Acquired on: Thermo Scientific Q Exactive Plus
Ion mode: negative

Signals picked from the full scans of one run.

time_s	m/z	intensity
570	649.3082	2.8e5
570	629.3113	2.4e5
570	345.1822	2.3e5
570	678.3502	2.3e5
570	661.3224	2.2e5
570	373.1870	2.1e5
570	408.1455	2.1e5
570	693.2594	1.8e5
570	678.3122	1.2e5
571	399.1691	2.2e5
571	727.3937	1.8e5
571	477.1852	1.2e5
571	448.2082	1.1e5
571	979.5524	1.0e5
572	89.0245	6.2e5
572	537.1799	3.0e5
572	411.1848	1.5e5
572	285.1710	1.4e5
572	299.1502	9.9e4
573	695.3131	8.5e5
573	619.2601	1.9e5
573	385.0931	1.7e5
573	341.1032	1.5e5
573	1103.6276	1.3e5
574	303.1240	1.1e5
575	112.9856	1.0e6
575	288.1279	1.6e5
575	327.1818	8.7e5
575	257.1399	1.4e5
576	421.2600	1.1e5
578	112.9857	1.0e6
578	499.3282	4.2e5
578	529.3389	2.1e5
578	693.3344	1.8e5
578	213.1136	9.6e4
579	511.3281	1.4e5
579	146.9661	4.5e5
579	1147.6555	1.1e5
580	415.1789	9.8e4
580	413.2008	1.6e5
